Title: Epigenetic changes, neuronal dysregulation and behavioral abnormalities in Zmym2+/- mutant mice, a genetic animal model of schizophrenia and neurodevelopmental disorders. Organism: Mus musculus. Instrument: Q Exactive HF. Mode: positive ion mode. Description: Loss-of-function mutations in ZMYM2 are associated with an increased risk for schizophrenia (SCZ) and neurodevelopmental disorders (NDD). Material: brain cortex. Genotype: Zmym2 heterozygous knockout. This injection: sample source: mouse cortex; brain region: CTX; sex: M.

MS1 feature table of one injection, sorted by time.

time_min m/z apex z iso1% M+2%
7.85 212.843 2.9e5 - - -
7.85 114.067 4.5e5 - - -
7.85 124.087 1.6e6 - - -
7.86 100.076 1.5e6 - - -
7.86 102.128 1.3e6 - - -
7.86 196.878 2.6e5 - - -
7.87 124.087 1.6e6 - - -
7.87 320.075 1.6e6 1 10 7
7.88 282.120 1.0e6 1 14 -
7.88 124.923 1.9e6 - - -
7.88 102.128 1.3e6 - - -
7.88 188.069 9.3e5 - - -
7.88 118.087 7.7e5 - - -
7.88 144.982 3.2e5 - - -
7.89 106.050 9.3e5 - - -
7.89 100.076 1.7e6 - - -
7.89 124.087 1.6e6 - - -
7.89 255.097 2.9e5 - - -
7.90 114.066 6.6e5 - - -
7.91 165.132 1.8e6 1 3 -
7.91 196.170 7.1e5 - - -
7.91 106.050 6.3e5 - - -
7.92 114.066 6.1e5 - - -
7.92 188.069 2.2e6 1 7 8
7.92 198.185 1.3e6 - - -
7.92 277.103 8.0e5 1 12 -
7.92 315.059 2.7e5 1 15 -
7.92 146.118 1.8e6 - - -
7.92 118.087 1.3e6 1 5 -
7.92 106.050 5.6e5 - - -
7.93 123.056 3.2e5 1 7 -
7.94 165.967 2.1e6 - - -
7.94 618.257 1.3e6 1 26 -
7.94 87.044 1.2e6 - - -
7.94 536.294 1.0e6 1 27 -
7.94 130.050 1.0e6 - - -
7.94 101.071 4.0e5 - - -
7.95 134.045 6.4e5 - - -
7.96 165.967 2.4e6 1 4 16
7.96 124.087 1.6e6 - - -
7.96 518.322 4.4e5 1 33 6
7.96 661.299 3.3e5 1 32 14
7.96 103.087 2.6e5 - - -
7.96 246.170 5.3e5 1 14 -
7.97 87.044 2.3e6 - - -
7.97 149.993 3.0e5 - - -
7.97 198.185 1.3e6 - - -
7.97 760.584 7.6e5 1 48 -
7.97 384.003 5.2e5 1 10 -
7.97 734.569 4.2e5 - - -
7.97 114.066 6.8e5 - - -
7.97 532.280 5.9e5 - - -
7.97 106.086 5.1e5 - - -
7.97 330.073 4.3e5 - - -
7.97 347.050 3.2e5 1 11 11
7.98 84.044 5.2e5 - - -
7.98 120.066 3.1e5 - - -
7.98 421.958 2.6e5 - - -
7.98 102.128 1.2e6 - - -
7.99 346.047 2.6e6 - - -
7.99 124.087 1.7e6 - - -
7.99 196.170 7.6e5 - - -
7.99 494.324 5.1e5 - - -
7.99 87.044 2.6e6 1 5 -
7.99 100.076 1.8e6 - - -
7.99 130.050 9.8e5 - - -
7.99 88.039 6.6e5 - - -
7.99 287.018 3.3e5 - - -
8.00 86.909 4.9e5 - - -
8.00 116.034 3.6e5 - - -
8.00 158.027 3.3e5 - - -
8.00 209.957 4.6e5 - - -
8.01 198.185 1.3e6 - - -
8.01 106.086 5.3e5 - - -
8.02 86.909 5.3e5 - - -
8.02 90.091 2.9e5 - - -
8.02 100.076 1.9e6 - - -
8.02 118.061 3.1e5 - - -
8.03 150.105 7.9e5 - - -
8.03 84.911 1.2e6 - - -
8.04 120.102 9.9e5 - - -
8.04 349.001 4.0e5 1 11 -
8.04 348.070 1.0e6 1 12 -
8.04 196.170 7.5e5 - - -
8.04 798.541 4.6e5 - - -
8.04 772.525 3.9e5 - - -
8.04 198.185 1.4e6 - - -
8.04 114.067 9.3e5 - - -
8.04 132.066 6.1e5 1 6 3
8.05 120.102 2.5e6 - - -
8.05 150.105 2.1e6 - - -
8.05 100.076 1.8e6 - - -
8.05 152.102 6.4e5 - - -
8.05 209.957 5.8e5 - - -
8.05 90.091 2.3e6 - - -
8.05 133.061 1.6e6 - - -
8.05 88.039 1.2e6 - - -
8.06 104.071 2.9e6 - - -
8.07 152.022 4.9e5 - - -
8.07 133.061 1.9e6 1 4 -
8.07 116.035 9.3e5 1 5 -
8.07 151.951 3.0e5 - - -
8.07 150.105 3.0e6 1 7 32
8.07 86.060 8.4e5 - - -
8.07 114.067 7.4e5 - - -
8.07 208.973 6.6e5 1 6 13
8.07 102.091 6.3e5 1 7 -
8.07 506.265 3.4e5 1 25 -
8.07 384.395 3.0e5 - - -
8.07 138.055 2.6e5 - - -
8.08 194.033 1.2e6 1 6 8
8.08 152.022 5.4e5 - - -
8.08 171.017 5.0e5 1 4 6
8.09 104.071 2.6e6 - - -
8.09 76.039 1.7e6 1 3 -
8.09 138.055 3.4e5 1 9 -
8.10 90.091 3.0e6 - - -
8.10 100.076 1.8e6 - - -
8.10 152.102 8.2e5 - - -
8.10 121.106 4.6e5 - - -
8.10 102.091 6.8e5 - - -
8.10 152.022 5.6e5 1 5 -
8.11 130.050 1.1e6 - - -
8.11 185.032 8.5e5 - - -
8.11 198.185 1.3e6 - - -
8.11 196.170 7.9e5 - - -
8.12 147.077 2.9e6 - - -
8.12 76.076 5.6e5 - - -
8.12 100.076 1.8e6 - - -
8.12 124.087 1.7e6 - - -
8.12 114.066 8.7e5 - - -
8.13 118.087 5.0e5 - - -
8.13 186.036 4.4e5 - - -
8.13 101.071 6.6e5 - - -
8.13 110.027 5.3e5 - - -
8.13 125.071 2.6e5 - - -
8.14 84.044 1.7e6 - - -
8.14 187.031 1.6e6 - - -
8.14 167.022 1.4e6 - - -
8.14 150.104 9.0e5 - - -
8.14 87.044 8.3e5 - - -
8.14 168.006 3.8e5 - - -
8.14 90.055 1.3e6 - - -
8.14 86.060 9.3e5 - - -
8.14 156.077 2.6e5 - - -
8.14 198.185 1.6e6 - - -
8.14 150.104 6.2e5 - - -
8.15 196.170 8.8e5 - - -
8.15 151.048 4.7e5 - - -
8.15 106.086 6.5e5 - - -
8.15 187.036 5.1e5 - - -
8.15 134.118 3.3e5 - - -
8.15 231.145 3.0e5 1 15 -
8.16 90.055 1.5e6 - - -
8.16 87.044 1.1e6 - - -
8.16 110.027 8.5e5 - - -
8.16 164.092 2.6e5 - - -
8.17 168.006 2.5e6 - - -
8.17 90.055 1.6e6 - - -
8.17 207.014 1.4e6 - - -
8.17 186.029 1.1e6 - - -
8.17 158.027 3.9e5 - - -
8.17 191.040 2.5e5 - - -
8.18 86.060 1.1e6 - - -
8.18 224.986 6.8e5 - - -
8.18 407.013 3.1e5 - - -
8.18 230.980 3.0e5 - - -
8.19 148.073 2.7e6 - - -
8.19 151.048 1.0e6 - - -
8.19 131.047 4.9e5 - - -
8.19 168.025 4.7e5 - - -
8.19 168.006 2.5e6 1 9 9
8.19 156.077 2.0e6 1 9 -
8.19 152.032 9.7e5 - - -
8.19 171.077 7.6e5 - - -
8.19 123.056 3.2e5 - - -
8.19 223.992 2.7e5 - - -
8.20 185.028 1.2e6 - - -
8.20 102.055 6.1e5 - - -
8.21 76.076 8.1e5 - - -
8.21 231.124 3.8e5 - - -
8.21 184.986 2.7e5 - - -
8.21 170.062 6.8e5 - - -
8.21 232.154 2.6e5 - - -
8.22 101.071 2.7e6 - - -
8.22 116.071 1.3e6 - - -
8.22 129.066 3.1e5 - - -
8.22 185.028 1.1e6 - - -
8.23 100.076 1.8e6 - - -
8.23 161.092 5.7e5 - - -
8.24 185.038 9.6e5 - - -
8.24 170.092 6.6e5 - - -
8.24 146.118 6.3e5 - - -
8.24 185.039 3.9e5 - - -
8.24 288.253 4.9e5 - - -
8.25 199.048 3.8e5 - - -
8.25 83.060 3.0e5 - - -
8.25 114.066 1.1e6 - - -
8.25 76.076 1.0e6 - - -
8.25 70.065 8.8e5 - - -
